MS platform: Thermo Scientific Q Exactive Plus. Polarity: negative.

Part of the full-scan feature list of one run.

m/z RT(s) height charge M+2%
163.0437 356 9.5e4 - -
247.5443 357 1.2e5 2 -
543.2607 357 1.5e5 1 -
606.2569 357 1.5e5 1 -
327.1088 357 1.4e5 1 -
589.2665 357 9.3e4 1 -
112.9857 358 6.8e5 - -
323.1251 358 5.9e5 1 3
242.0132 359 4.7e5 1 3
311.1616 359 1.6e5 1 -
327.0725 359 1.1e6 1 2
220.0617 359 2.8e5 1 -
348.1669 359 1.8e5 1 25
211.0614 359 1.5e5 1 -
229.0984 360 4.3e5 1 -
215.0928 360 1.2e5 - -
632.1592 360 4.9e5 1 9
181.0509 360 1.7e5 1 -
243.1716 361 6.7e5 1 -
267.0877 361 4.4e5 1 -
243.0810 361 2.6e5 - -
175.0977 361 9.6e4 1 -
254.1037 361 1.5e5 1 -
393.1557 362 4.9e5 1 4
203.0022 362 1.3e5 1 -
456.1515 362 8.7e4 1 -
337.0934 363 1.4e5 1 -
287.1039 363 1.1e5 1 -
112.9857 364 7.1e5 - -
552.2026 364 4.5e5 1 3
241.1085 365 1.0e5 - -
426.0868 365 1.9e5 1 -
259.0284 365 1.0e5 - -
486.2574 366 1.3e5 1 -
397.1718 366 1.0e5 - -
437.1502 366 5.5e5 1 3
278.1071 366 2.1e5 1 8
280.1192 367 8.1e5 1 -
343.1149 367 3.5e5 1 -
241.1196 367 1.9e5 1 -
281.1396 367 1.3e5 1 -
181.0145 367 7.3e5 1 -
440.1023 367 1.4e5 1 -
250.0724 367 1.2e5 1 -
121.0296 368 8.5e5 1 -
263.1503 368 9.6e4 1 -
307.1666 368 1.3e5 1 -
269.1033 368 1.3e5 1 -
369.1193 368 1.2e5 1 -
370.1621 368 1.1e5 - -
217.1083 369 2.2e5 1 -
515.1232 369 1.2e5 1 -
519.2661 369 9.8e4 1 -
160.0406 369 3.3e5 - -
469.0812 369 1.9e5 1 -
203.0928 369 1.1e5 - -
787.2173 370 2.2e5 1 12
596.3054 370 1.1e5 1 -
473.2244 370 1.3e5 1 -
158.0824 371 2.1e5 1 -
277.1560 372 1.8e5 1 -
300.1356 373 6.0e5 1 -
131.0660 373 2.5e5 - -
299.1502 373 2.0e5 1 -
364.1518 373 1.7e5 1 8
362.1459 373 1.4e5 1 -
227.1291 373 1.0e5 - -
221.0457 373 2.9e5 1 -
246.9920 373 1.3e5 - -
273.0883 373 9.8e4 1 -
199.0590 374 4.5e5 1 -
281.0668 374 3.0e5 1 -
263.1502 374 2.4e5 1 -
113.0608 374 1.0e5 - -
316.0616 374 9.3e4 - -
192.0669 374 7.6e5 1 -
297.0981 374 6.8e5 1 -
85.0659 374 5.9e5 1 -
367.1037 374 3.5e5 1 -
285.1322 374 2.8e5 1 -
163.0402 374 2.2e5 1 -
625.1412 374 2.2e5 1 -
216.0491 374 2.1e5 1 -
230.9963 374 1.8e5 - -
360.0940 374 1.8e5 1 -
437.1456 374 1.4e5 1 -
432.2141 374 9.9e4 1 -
202.1098 374 9.5e4 - -
239.0044 374 9.0e4 - -
275.9940 374 8.8e4 - -
289.0868 374 8.6e4 - -
357.2147 375 1.5e5 1 -
172.0981 376 8.8e5 1 -
194.0461 376 4.3e5 - -
150.0562 376 2.9e5 1 -
181.0509 376 2.8e5 1 -
486.2609 376 1.8e5 1 -
94.0298 376 9.3e4 - -
326.0708 376 8.6e4 - -
408.0764 376 1.2e5 - -
383.0989 376 1.1e5 1 -
563.1412 377 5.4e5 1 8
352.1043 377 1.4e5 1 -
369.0945 377 1.1e5 - -
306.0987 377 9.2e4 1 -
609.1468 377 8.6e4 1 -
397.1872 377 1.1e5 1 -
441.1984 378 9.4e4 1 -
230.1037 378 1.0e5 1 -
321.1460 379 1.6e5 1 -
377.1359 380 3.1e5 1 -
344.1290 380 1.3e5 1 37
227.1041 380 8.6e4 - -
383.0448 380 2.8e5 1 -
300.1933 380 1.2e5 1 -
165.0196 380 1.0e5 - -
323.1353 381 2.7e5 1 4
352.1309 381 1.1e5 - -
190.0513 383 4.2e5 1 -
425.0919 383 1.2e5 1 -
182.0826 383 8.8e4 - -
261.5783 383 8.8e4 2 -
230.1401 384 2.5e5 1 -
171.0666 384 1.2e5 - -
127.0766 384 9.0e4 - -
371.0988 384 1.7e5 1 -
187.0074 385 2.7e5 1 5
208.0255 385 1.7e5 1 -
136.0406 385 1.6e5 1 -
366.1675 385 1.3e5 1 -
164.0720 385 1.1e5 1 -
277.1562 385 8.6e4 1 -
393.1561 386 2.3e5 1 -
563.2928 387 8.7e4 1 -
771.2007 387 1.9e5 - -
427.2342 387 1.2e5 1 -
605.3677 388 1.3e5 1 -
517.2511 389 2.3e5 1 -
358.1990 390 2.0e5 1 -
357.2150 390 1.9e5 1 -
207.0667 390 1.7e5 1 -
267.0880 390 1.2e5 1 -
210.0412 391 9.4e4 - -
379.1800 391 5.9e5 1 3
201.1136 391 1.3e5 1 -
383.0989 391 1.2e5 1 -
270.0083 392 1.0e5 1 -
239.0929 392 2.0e5 1 -
225.1137 393 1.1e6 1 -
253.1086 393 1.1e5 - -
383.0448 393 1.0e5 1 -
330.2040 394 2.4e5 1 -
372.2143 394 9.2e4 1 -
471.1880 395 2.5e5 1 -
300.1934 396 2.1e5 1 -
430.0996 396 4.1e5 1 4
247.1191 396 2.5e5 1 -
698.3375 396 2.0e5 1 9
247.0615 396 9.2e4 - -
452.0818 396 8.7e4 1 -
485.2246 397 1.1e5 1 -
189.0772 397 1.0e6 1 -
801.2105 397 5.3e5 1 12
672.1425 400 4.0e5 1 8
655.1523 400 1.8e5 1 -
231.5495 400 1.6e5 2 -
275.1043 400 9.8e4 1 -
112.9857 400 7.8e5 - -
281.0671 400 1.2e5 1 -
486.2574 400 1.0e5 1 -
344.2195 401 9.1e4 1 -
163.0403 401 9.2e5 - -
342.0916 402 5.0e5 1 -
332.1622 402 2.4e5 1 -
277.1561 403 5.8e5 1 -
165.0559 403 3.5e5 - -
357.2149 403 1.6e5 1 -
314.2091 403 1.1e5 - -
175.0978 403 1.4e5 1 -
331.1226 403 1.1e6 1 3
241.1086 403 1.0e5 1 -
152.0355 404 2.7e5 1 -
312.0916 404 1.7e5 1 -
108.0456 404 1.5e5 1 -
371.2192 405 1.8e5 1 -
330.2040 405 1.4e5 1 -
547.2976 405 1.3e5 1 -
561.2770 405 2.9e5 1 -
181.0510 406 2.1e5 1 -
202.1089 406 1.6e5 1 -
367.1616 406 9.8e4 1 -
319.0939 406 9.3e4 1 -
326.1362 406 2.1e5 1 -
358.1989 406 1.9e5 1 -
206.0826 407 5.4e5 1 -
252.0995 408 2.3e5 1 -
585.3262 408 1.4e5 1 -
217.1085 408 1.0e5 - -
362.1283 408 9.8e4 1 -
333.1352 409 9.3e4 1 -
192.0671 410 2.3e5 1 -
300.1935 410 2.5e5 1 -
227.1293 410 9.5e4 1 -
566.2187 411 6.0e5 1 5
311.0780 411 1.8e5 1 -
314.2093 411 1.7e5 1 -
330.1355 411 1.5e5 1 -
297.0622 411 1.3e5 1 -
625.1418 411 1.1e5 1 -
166.0593 411 6.1e5 - -
327.0729 411 9.0e4 - -
834.1990 412 3.3e5 1 -
85.6890 412 1.2e5 - -
529.2508 413 1.2e5 1 -
500.2773 413 3.5e5 1 -
280.1195 413 3.1e5 1 -
384.1418 413 2.4e5 1 -
367.1516 413 2.1e5 1 -
259.1456 413 1.5e5 1 -
533.1310 413 1.4e5 1 -
295.0940 413 1.0e5 1 -
231.0779 413 9.8e4 1 -
563.2729 414 2.5e5 1 -
447.2618 414 1.9e5 1 -
146.9662 415 3.7e5 - -
173.0822 415 7.9e5 1 -
651.3453 415 8.7e4 1 -
933.2863 416 1.1e5 1 -
487.2091 416 1.0e5 1 -
557.1342 416 8.9e4 1 -
544.2454 417 1.0e6 1 3
358.1989 417 2.2e5 1 -
607.2411 417 1.4e5 1 -
196.0982 417 1.5e5 - -
261.1348 417 1.0e5 - -
112.9857 418 8.7e5 - -
456.2177 418 2.4e5 1 -
423.0761 418 1.5e5 1 -
241.0722 419 3.1e5 1 -
263.0542 419 1.1e5 1 -
326.1363 419 9.3e4 - -
340.9973 419 8.9e4 - -
439.1074 419 3.7e5 1 -
361.1299 419 2.8e5 1 -
443.1750 419 1.9e5 1 -
608.3143 419 1.3e5 1 -
135.0453 419 1.0e5 - -
316.1669 419 9.1e4 - -
409.0604 420 7.7e5 1 -
591.3241 420 2.3e5 1 -
339.0886 420 1.2e5 - -
605.3036 420 4.2e5 1 11
250.0338 420 2.7e5 1 -
165.0458 420 2.3e5 - -
529.1336 420 1.4e5 1 -
251.0567 420 1.0e5 - -
622.2934 420 9.2e4 1 -
264.9808 420 8.7e4 - -
441.1231 421 3.5e5 1 -
683.1834 421 1.0e5 - -
165.1266 421 9.4e4 - -
112.9857 421 8.3e5 - -
271.0828 421 4.3e5 1 -
293.0646 421 9.3e4 - -
391.1404 422 5.8e5 1 4
579.1516 422 1.9e5 1 8
499.1289 422 1.2e5 - -
371.0074 422 8.9e4 - -
451.1614 422 8.8e4 - -
530.2299 422 9.4e5 1 5
593.2254 422 8.9e4 - -
461.1858 422 8.8e4 - -
394.0970 423 2.7e5 1 -
447.2619 423 2.3e5 1 -
233.0435 424 8.8e5 1 -
101.0247 424 2.8e5 - -
310.9866 424 1.9e5 1 23
423.1665 424 1.5e5 - -
261.1349 424 1.1e5 - -
353.1012 425 1.1e6 1 2
815.2287 425 6.8e5 1 10
963.2799 425 2.8e5 1 -
419.1357 425 1.7e5 - -
183.0667 425 1.6e5 - -
431.0439 425 1.6e5 1 14
299.1139 425 1.3e5 - -
187.0379 425 1.2e5 - -
355.9841 425 1.2e5 - -
410.0918 425 1.1e5 - -
165.2808 425 1.0e5 - -
225.1134 425 1.0e5 - -
318.9946 425 9.7e4 - -
250.0725 425 9.1e4 - -
465.1442 426 6.3e5 1 -
446.1133 426 2.1e5 - -
106.0425 426 2.0e5 - -
311.0776 426 1.4e5 - -
164.8303 426 8.7e4 - -
409.0757 426 5.9e5 1 -
115.0038 426 4.7e5 - -
705.1659 426 4.6e5 1 7
151.0400 426 2.1e5 - -
561.0705 426 1.4e5 1 -
85.2734 426 1.4e5 - -
84.0091 426 1.3e5 - -
529.1341 426 1.3e5 - -
426.0663 427 3.7e5 1 -
441.0136 427 1.6e5 1 -
325.0572 427 1.5e5 - -
133.0142 427 1.2e5 - -
482.0168 427 9.5e4 - -
224.0569 427 6.4e5 1 -
456.2148 427 2.0e5 1 -
180.0669 427 1.2e5 - -
635.2734 427 9.2e4 1 -
311.1407 427 1.5e5 1 -
573.2774 428 1.0e5 1 -
425.0922 429 1.9e5 1 -
146.9663 430 4.3e5 - -
244.0656 432 1.3e5 1 -
525.3082 433 5.4e5 1 5
635.3510 433 4.5e5 1 8
431.2230 433 2.8e5 1 -
652.3411 433 1.4e5 1 -
398.2193 433 1.6e5 1 -
649.3304 434 3.7e5 1 8
253.0725 434 3.6e5 1 -
389.1253 434 1.0e5 1 -
342.2407 434 8.6e4 - -
468.2474 435 5.2e5 1 4
531.2437 435 1.3e5 1 -
308.1546 436 1.1e5 1 -
218.0866 436 1.1e5 1 -
299.1984 436 9.1e4 1 -
264.0933 436 8.6e4 - -
289.0840 438 1.7e5 1 -
343.6478 438 8.9e4 2 -
223.0619 439 5.2e5 1 -
427.2349 439 1.1e5 1 -
305.1516 439 2.1e5 1 -
89.0247 439 1.1e6 - -
171.0668 439 1.8e5 1 -
251.1045 440 2.0e5 1 -
246.0758 440 1.3e5 2 -
603.3248 440 9.1e5 1 7
423.0767 440 1.7e5 1 -
217.1088 442 9.9e5 1 -
785.2181 442 7.0e5 1 10
848.2405 442 1.4e5 1 12
298.0875 442 1.3e5 1 -
439.1081 442 1.9e5 1 -
364.1890 442 9.8e4 1 -
339.0732 443 1.4e5 1 -
186.1142 444 2.6e5 1 -
316.1676 444 2.1e5 1 -
639.1585 444 2.0e5 1 8
273.0449 444 1.5e5 1 -
679.3776 445 7.1e5 1 8
696.3679 445 1.9e5 1 7
236.0936 445 1.0e5 - -
755.2069 447 4.6e5 1 12
693.3569 447 4.0e5 1 9
977.2977 447 2.3e5 1 15
303.0521 447 9.0e4 1 -
540.3056 447 2.3e5 1 -
337.0399 447 1.0e5 1 -
112.9859 448 8.7e5 - -
184.0985 448 2.7e5 1 -
228.0885 448 1.7e5 1 -
384.1974 448 1.5e5 1 -
354.1205 448 9.5e5 1 2
409.1416 448 4.6e5 1 -
272.0549 448 4.5e5 1 -
289.0451 448 3.0e5 1 -
158.0616 448 1.6e5 - -
431.1235 448 1.2e5 1 -
303.9924 448 8.9e4 - -
309.0448 450 1.3e5 1 -
334.1783 451 1.3e5 1 -
199.0078 451 6.4e5 1 4
351.1575 451 9.1e4 1 -
245.0940 452 1.0e6 1 -
647.3516 453 7.8e5 1 7
267.0521 453 1.5e5 1 -
317.1154 453 1.3e5 1 -
453.0877 453 1.1e5 1 -
305.1518 454 3.2e5 1 -
359.0457 454 1.5e5 1 -
146.9665 455 5.3e5 - -
193.0513 455 3.2e5 1 -
361.1309 456 2.1e5 1 -
425.0565 456 1.1e5 1 -
723.4045 457 1.0e6 1 10
740.3948 457 1.8e5 1 10
455.1035 457 1.3e5 1 -
390.1610 457 8.8e4 2 -
415.2036 457 2.8e5 1 4
478.1994 457 9.0e4 1 -
737.3837 458 3.7e5 1 9
186.1143 459 7.4e5 1 -
